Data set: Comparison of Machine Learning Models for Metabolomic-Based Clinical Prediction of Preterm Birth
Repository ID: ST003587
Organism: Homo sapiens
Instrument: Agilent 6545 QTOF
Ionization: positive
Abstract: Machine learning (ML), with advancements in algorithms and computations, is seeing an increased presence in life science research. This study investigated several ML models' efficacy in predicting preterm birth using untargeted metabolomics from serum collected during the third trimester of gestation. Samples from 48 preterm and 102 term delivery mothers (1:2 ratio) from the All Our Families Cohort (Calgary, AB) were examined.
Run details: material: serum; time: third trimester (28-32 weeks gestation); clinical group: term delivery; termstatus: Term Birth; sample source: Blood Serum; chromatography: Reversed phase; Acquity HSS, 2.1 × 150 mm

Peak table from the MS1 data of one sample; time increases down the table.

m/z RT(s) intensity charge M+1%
307.151 338 5.5e2 - -
172.028 338 1.6e3 - -
161.065 338 1.4e3 - -
419.224 338 9.4e2 - -
71.086 338 9.2e2 - -
105.033 338 8.9e2 - -
117.091 338 7.5e2 - -
202.112 338 7.4e2 - -
136.056 338 6.9e2 - -
156.067 339 9.5e2 - -
198.072 339 5.5e2 - -
184.206 340 8.1e2 - -
177.088 340 2.3e3 - -
234.112 340 8.1e2 - -
167.117 340 5.9e2 - -
186.221 340 8.9e2 - -
103.955 340 4.9e2 - -
267.120 341 1.3e3 - -
235.130 341 5.6e2 - -
128.107 341 1.0e3 - -
142.122 341 5.3e2 - -
416.315 342 1.2e3 - -
239.162 342 8.5e2 - -
181.120 342 5.7e2 - -
475.206 343 5.3e2 - -
207.159 343 1.3e3 - -
267.156 343 6.9e2 - -
333.144 344 2.8e3 1 14
488.341 344 4.9e2 - -
491.159 344 8.6e2 - -
130.065 344 5.5e2 - -
192.065 344 5.1e2 - -
263.125 344 6.9e2 - -
176.070 345 8.2e2 - -
489.161 345 1.6e3 - -
233.201 345 7.4e2 - -
463.250 345 8.6e2 - -
153.128 346 1.6e3 - -
253.140 346 1.3e3 - -
151.070 346 1.6e3 - -
135.117 346 8.1e2 - -
227.164 346 8.1e2 - -
263.185 346 7.2e2 - -
90.507 346 1.5e3 - -
355.126 347 8.1e2 - -
315.177 347 7.0e2 - -
299.144 347 4.8e2 - -
210.112 347 2.9e3 1 11
98.984 347 1.8e3 - -
310.200 347 6.0e2 - -
309.130 348 8.4e2 - -
309.226 348 5.4e2 - -
265.104 348 1.1e3 - -
200.128 349 9.3e2 - -
301.161 349 6.1e2 - -
241.140 349 2.1e3 - -
249.109 349 1.9e3 - -
274.141 349 1.7e3 - -
327.176 349 1.1e3 - -
314.232 349 1.1e3 - -
269.099 349 5.7e2 - -
238.142 349 4.9e2 - -
300.216 349 4.9e2 - -
136.056 349 1.7e3 - -
205.083 349 1.3e3 - -
201.048 349 5.2e2 - -
225.110 349 4.9e2 - -
246.130 350 9.5e2 - -
161.065 350 1.3e3 - -
296.108 350 9.5e2 - -
341.190 350 5.1e2 - -
311.146 350 2.1e3 - -
217.088 350 9.4e2 - -
190.001 350 9.2e2 - -
297.172 351 3.5e3 2 40
343.067 351 2.5e3 - -
281.097 351 1.7e3 - -
263.057 351 1.3e3 - -
107.966 351 8.7e2 - -
345.158 351 8.4e2 - -
456.140 351 7.3e2 - -
220.086 351 6.9e2 - -
291.119 351 6.3e2 - -
307.157 351 3.5e3 2 25
313.148 351 3.4e3 2 28
425.212 351 2.9e3 1 14
321.121 351 2.4e3 1 15
219.089 351 1.9e3 2 23
71.085 351 1.8e3 - -
235.092 351 1.7e3 - -
297.061 351 1.6e3 - -
229.075 351 1.6e3 - -
155.038 351 1.4e3 - -
117.091 351 1.2e3 - -
324.134 351 1.1e3 2 26
360.056 351 1.1e3 - -
403.228 351 1.0e3 - -
332.120 351 8.7e2 - -
131.929 351 7.9e2 - -
245.047 351 7.0e2 - -
314.148 351 6.7e2 - -
432.163 351 6.6e2 - -
331.617 351 6.2e2 - -
327.143 351 5.9e2 - -
333.037 351 5.8e2 - -
469.192 351 5.5e2 - -
312.649 351 5.0e2 - -
281.023 351 4.9e2 - -
533.187 351 4.9e2 - -
202.113 351 2.8e3 2 33
212.098 351 2.7e3 2 20
419.194 351 2.2e3 - -
223.049 351 1.9e3 - -
203.111 351 5.6e2 - -
334.137 351 5.2e2 - -
426.677 351 4.8e2 - -
217.589 352 1.2e3 - -
253.104 352 5.1e2 - -
251.088 352 6.4e2 - -
189.003 352 5.7e2 - -
186.005 352 5.0e2 - -
375.234 353 3.0e3 1 15
581.349 353 2.7e3 1 27
156.051 353 4.8e2 - -
196.131 353 8.1e2 - -
283.151 353 2.0e3 1 15
237.109 353 1.3e3 - -
265.104 353 1.1e3 - -
290.044 353 9.7e2 - -
329.193 354 2.0e3 - -
172.028 354 1.7e3 - -
112.991 354 7.4e2 - -
507.276 354 5.9e2 - -
259.152 354 6.3e2 - -
465.246 354 6.0e2 - -
123.080 355 1.3e3 - -
156.068 355 9.5e2 - -
430.330 355 6.0e2 - -
156.138 355 9.8e2 - -
181.122 355 5.0e2 - -
355.126 355 1.4e3 - -
241.104 355 5.1e2 - -
285.130 355 5.1e2 - -
161.096 356 6.1e2 - -
301.118 356 4.7e2 - -
229.141 356 2.1e3 - -
551.302 356 6.2e2 - -
374.214 357 1.3e3 - -
273.167 357 1.3e3 - -
149.059 357 1.1e3 - -
179.104 357 1.0e3 - -
279.156 357 7.6e2 - -
625.375 357 1.7e3 1 25
251.125 357 9.4e2 - -
211.097 357 6.2e2 - -
152.016 358 8.8e2 - -
223.130 358 2.9e3 - -
289.141 358 5.5e2 - -
327.177 358 1.4e3 - -
287.182 359 1.4e3 - -
195.099 359 1.3e3 - -
139.112 359 1.1e3 - -
209.078 359 9.4e2 - -
157.122 359 6.9e2 - -
595.328 359 5.4e2 - -
144.138 360 1.4e3 - -
333.144 360 2.0e3 1 23
224.127 360 7.3e2 - -
219.098 360 7.7e2 - -
257.136 361 6.9e2 - -
343.172 361 5.0e2 - -
346.196 362 6.5e2 - -
149.023 362 5.5e2 - -
280.018 362 1.5e3 - -
295.151 362 1.2e3 - -
281.135 362 1.1e3 - -
669.402 363 8.3e2 1 37
271.150 363 2.3e3 - -
389.214 363 6.2e2 - -
203.104 363 2.1e3 1 13
368.209 364 7.9e2 2 39
295.190 364 9.5e2 - -
177.148 364 8.2e2 - -
261.104 365 7.6e2 - -
128.564 365 6.2e2 - -
415.125 365 4.8e2 - -
223.094 365 2.1e3 - -
309.130 365 1.9e3 1 18
313.161 365 9.2e2 - -
163.568 366 2.2e3 2 18
247.153 366 1.9e3 - -
291.117 366 1.9e3 - -
143.054 366 8.7e2 - -
237.146 366 1.5e3 1 18
317.192 367 8.1e2 - -
239.162 367 1.6e3 - -
283.151 368 3.6e3 1 19
239.088 368 1.2e3 - -
255.120 368 1.5e3 - -
271.149 368 2.2e3 1 13
390.221 369 8.2e2 - -
184.079 369 5.0e2 - -
225.110 369 1.3e3 - -
141.554 369 5.4e2 - -
202.099 370 1.1e3 - -
164.107 370 5.0e2 - -
296.147 370 5.6e2 - -
339.177 370 6.0e2 - -
285.095 371 2.3e3 - -
125.096 371 6.0e2 - -
227.059 371 5.3e2 - -
343.171 371 4.9e2 - -
134.546 372 1.3e3 - -
171.101 372 5.2e2 - -
303.119 372 1.3e3 - -
347.159 372 6.2e2 - -
211.093 372 1.8e3 - -
265.141 372 1.4e3 - -
233.075 372 1.0e3 - -
412.234 372 5.2e2 - -
342.189 372 5.1e2 - -
233.114 373 8.6e2 - -
325.161 374 7.2e2 - -
236.129 374 5.5e2 - -
361.218 374 5.8e2 - -
477.266 374 5.6e2 - -
357.187 374 2.8e3 1 14
241.140 375 1.5e3 - -
302.232 375 1.7e3 - -
239.162 375 2.7e3 1 12
305.135 375 8.3e2 - -
180.048 376 1.2e3 - -
237.109 376 2.4e3 1 14
183.149 376 1.5e3 - -
341.192 376 9.9e2 - -
521.292 376 5.9e2 - -
197.078 376 1.9e3 - -
225.146 377 8.3e2 - -
144.139 377 2.5e3 - -
264.157 378 1.2e3 - -
249.109 378 1.2e3 - -
267.120 379 2.7e3 1 15
639.391 379 2.6e3 1 27
105.033 379 1.9e3 - -
227.127 379 5.4e2 - -
291.120 379 8.2e2 - -
311.182 379 6.4e2 - -
130.533 379 6.0e2 - -
181.085 379 5.9e2 - -
304.029 380 5.3e2 - -
261.109 380 1.5e3 - -
302.032 380 8.6e2 - -
223.093 380 7.9e2 - -
565.317 380 5.9e2 - -
326.982 380 5.6e2 - -
265.038 380 4.8e2 - -
323.145 381 6.3e2 - -
363.216 381 1.4e3 1 33
235.130 381 1.8e3 - -
208.577 381 7.5e2 - -
117.069 381 6.3e2 - -
294.168 381 5.3e2 - -
177.090 382 5.2e2 - -
399.177 382 2.1e3 1 22
222.146 382 2.0e3 - -
683.417 382 1.3e3 1 31
353.203 382 1.2e3 2 30
216.061 382 5.6e2 - -
461.146 382 4.8e2 - -
209.115 383 2.9e3 1 11
299.145 383 1.8e3 - -
235.094 383 1.2e3 - -
252.156 383 1.1e3 - -
609.344 384 5.0e2 - -
375.216 384 1.3e3 2 42
197.115 384 8.0e2 - -
157.077 384 1.1e3 - -
397.731 385 5.4e2 - -
255.193 385 1.2e3 - -
727.443 385 7.6e2 - -
285.130 386 1.0e3 - -
265.104 386 5.8e2 - -
299.182 386 5.2e2 - -
144.139 386 8.0e2 - -
252.124 386 7.0e2 - -
293.136 386 1.8e3 - -
134.096 386 1.8e3 - -
277.141 386 9.7e2 - -
122.096 387 9.2e2 - -
123.044 387 8.4e2 - -
105.033 387 9.6e2 - -
151.047 387 4.7e2 - -
243.157 387 1.8e3 - -
293.195 387 1.1e3 - -
279.156 387 8.8e2 - -
195.099 388 1.9e3 - -
329.156 388 1.3e3 - -
397.229 388 1.2e3 - -
297.167 388 5.0e2 - -
341.193 388 1.3e3 - -
251.125 388 1.2e3 - -
245.132 388 8.5e2 - -
279.120 389 9.2e2 - -
241.177 389 5.0e2 - -
246.242 389 1.5e3 - -
241.104 389 9.4e2 - -
419.242 390 1.1e3 2 43
433.276 391 1.7e3 - -
339.177 391 1.1e3 - -
214.143 391 5.4e2 - -
302.032 391 2.0e3 - -
238.177 391 1.8e3 - -
477.302 392 2.6e3 1 23
304.028 392 1.2e3 - -
219.174 392 1.1e3 - -
441.255 392 8.4e2 2 51
314.231 392 6.3e2 - -
193.120 393 1.9e3 - -
124.551 393 6.2e2 - -
107.085 393 8.4e2 - -
521.328 394 3.5e3 1 26
432.256 394 1.7e3 - -
294.167 394 1.1e3 - -
291.120 394 6.7e2 - -
463.270 394 6.5e2 - -
227.104 394 1.5e3 - -
219.099 394 7.8e2 - -
117.069 394 5.9e2 - -
263.125 395 2.4e3 1 15
121.088 395 1.7e3 - -
267.120 395 9.5e2 - -
70.012 395 1.1e3 - -
144.138 396 1.9e3 - -
122.096 396 9.3e2 - -
387.234 396 1.9e3 1 21
273.169 396 6.0e2 - -
261.169 397 2.0e3 1 14
170.575 397 1.5e3 - -
305.134 397 1.4e3 - -
285.163 397 9.8e2 - -
287.183 397 7.6e2 - -
157.083 397 4.9e2 - -
243.159 397 2.4e3 1 13
299.117 397 6.4e2 - -
263.161 398 3.2e3 - -
331.208 398 1.2e3 - -
214.143 398 6.8e2 - -
156.138 398 4.8e2 - -
485.282 399 4.8e2 - -
401.167 400 3.2e3 1 16
109.101 400 1.4e3 - -
369.143 400 5.3e2 - -
289.096 400 9.7e2 - -
131.001 400 6.4e2 - -
142.562 401 1.8e3 - -
227.125 401 1.2e3 - -
113.096 401 5.4e2 - -
653.407 401 2.9e3 1 27
311.145 401 8.5e2 - -
257.136 401 4.8e2 - -
68.993 402 1.9e3 - -
170.154 402 7.7e2 - -
119.086 402 5.5e2 - -
360.712 403 6.7e2 - -
271.115 403 2.3e3 - -
698.436 403 5.1e2 - -
375.234 404 1.8e3 - -
382.726 404 7.7e2 - -
238.142 404 6.0e2 - -
360.211 405 1.5e3 - -
697.433 405 1.7e3 - -
208.133 405 6.6e2 - -
253.177 405 5.8e2 - -
253.140 405 1.3e3 - -
301.161 405 6.5e2 - -
269.172 406 2.7e3 - -
406.219 406 8.2e2 - -
382.224 406 2.0e3 - -
297.130 406 1.5e3 - -
177.089 406 1.1e3 - -
132.004 406 9.7e2 - -
261.109 406 9.6e2 - -
741.458 407 9.0e2 - -
237.109 407 1.5e3 - -
329.191 407 6.1e2 - -
404.237 407 2.0e3 2 40
219.175 407 1.1e3 - -
251.125 407 1.0e3 - -
419.260 407 1.0e3 - -
356.218 407 7.6e2 - -
226.974 408 2.0e3 - -
785.484 408 6.1e2 - -
193.120 408 1.6e3 - -
123.080 408 7.7e2 - -
183.101 408 7.1e2 - -
101.949 408 6.2e2 - -
89.008 408 5.5e2 - -
91.007 408 5.3e2 - -
90.008 408 1.1e3 - -
96.960 408 5.8e2 - -
